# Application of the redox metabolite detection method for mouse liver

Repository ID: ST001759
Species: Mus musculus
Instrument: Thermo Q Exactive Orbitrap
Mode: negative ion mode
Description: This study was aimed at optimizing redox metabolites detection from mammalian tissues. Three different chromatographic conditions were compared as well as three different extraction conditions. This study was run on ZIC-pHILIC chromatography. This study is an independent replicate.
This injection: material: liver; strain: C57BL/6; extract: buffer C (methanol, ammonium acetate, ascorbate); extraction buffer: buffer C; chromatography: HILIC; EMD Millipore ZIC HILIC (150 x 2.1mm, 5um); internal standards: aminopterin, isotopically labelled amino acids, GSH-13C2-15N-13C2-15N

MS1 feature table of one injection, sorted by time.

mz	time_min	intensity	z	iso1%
132.929	4.06	2.1e4	-	-
132.868	4.09	6.8e4	-	-
160.062	4.09	6.4e4	-	-
174.077	4.09	3.5e4	-	-
125.097	4.09	2.9e4	-	-
133.066	4.11	3.0e4	-	-
387.167	4.11	3.0e4	-	-
187.061	4.11	2.7e4	-	-
208.029	4.14	1.9e5	-	-
96.977	4.14	1.2e5	-	-
243.099	4.14	3.9e4	-	-
276.932	4.14	3.5e4	-	-
80.012	4.14	2.6e4	-	-
84.991	4.14	2.5e4	-	-
182.989	4.14	2.4e4	-	-
139.077	4.14	2.1e4	-	-
129.031	4.16	8.8e4	-	-
184.968	4.16	4.1e4	-	-
221.118	4.16	2.4e4	-	-
249.063	4.19	8.3e4	-	-
257.239	4.19	4.2e4	-	-
96.970	4.21	2.2e4	-	-
141.056	4.21	2.2e4	-	-
130.087	4.21	2.2e4	-	-
170.997	4.21	2.1e4	-	-
123.045	4.21	2.0e4	-	-
215.104	4.24	1.2e5	-	-
157.051	4.24	2.9e4	-	-
236.105	4.24	2.6e4	-	-
149.995	4.26	3.9e4	-	-
210.986	4.26	3.7e4	-	-
240.085	4.26	3.2e4	-	-
206.047	4.26	2.5e4	-	-
94.977	4.26	2.2e4	-	-
125.900	4.29	3.5e4	-	-
97.030	4.29	2.1e4	-	-
189.004	4.31	7.1e4	-	-
220.936	4.31	4.3e4	-	-
213.016	4.31	2.7e4	-	-
325.097	4.31	2.3e4	-	-
112.999	4.31	2.1e4	-	-
455.160	4.31	2.1e4	-	-
161.009	4.34	7.3e4	-	-
227.129	4.34	2.6e4	-	-
223.076	4.34	2.4e4	-	-
113.097	4.34	2.0e4	-	-
844.575	4.37	2.8e4	-	-
116.035	4.37	2.3e4	-	-
126.020	4.37	2.1e4	-	-
137.036	4.39	1.1e5	-	-
258.921	4.39	6.4e4	-	-
125.061	4.39	2.1e4	-	-
262.153	4.41	2.9e4	-	-
867.565	4.42	2.9e4	-	-
145.087	4.42	2.5e4	-	-
198.035	4.42	2.5e4	-	-
236.079	4.42	2.4e4	-	-
215.093	4.42	2.2e4	-	-
194.940	4.42	2.1e4	-	-
175.025	4.44	9.2e4	-	-
191.108	4.44	2.7e4	-	-
280.903	4.44	2.3e4	-	-
162.093	4.44	2.2e4	-	-
213.077	4.44	2.1e4	-	-
236.005	4.47	3.0e4	-	-
94.993	4.49	2.9e4	-	-
277.217	4.49	2.1e4	-	-
197.155	4.52	2.3e4	-	-
244.130	4.52	2.3e4	-	-
328.981	4.52	2.0e4	-	-
287.041	4.54	7.3e4	1	12
243.051	4.54	3.1e4	-	-
201.088	4.54	2.7e4	-	-
293.143	4.54	2.5e4	-	-
293.078	4.54	2.2e4	-	-
140.978	4.57	8.3e4	-	-
114.936	4.57	7.6e4	-	-
135.051	4.57	2.5e4	-	-
100.040	4.57	2.3e4	-	-
168.014	4.59	1.0e5	-	-
130.051	4.59	7.0e4	-	-
227.992	4.59	3.3e4	-	-
96.985	4.59	3.2e4	-	-
137.987	4.59	2.4e4	-	-
431.031	4.59	2.1e4	-	-
188.000	4.62	7.4e4	-	-
163.040	4.62	3.7e4	-	-
163.113	4.62	3.7e4	-	-
136.974	4.62	2.8e4	-	-
169.062	4.62	2.0e4	-	-
134.865	4.64	4.0e4	-	-
183.007	4.64	2.7e4	-	-
84.991	4.64	2.3e4	-	-
257.925	4.64	2.2e4	-	-
141.056	4.64	2.2e4	-	-
154.026	4.64	2.1e4	-	-
127.040	4.67	4.2e4	-	-
125.900	4.67	2.9e4	-	-
144.067	4.67	2.1e4	-	-
165.997	4.69	3.4e4	-	-
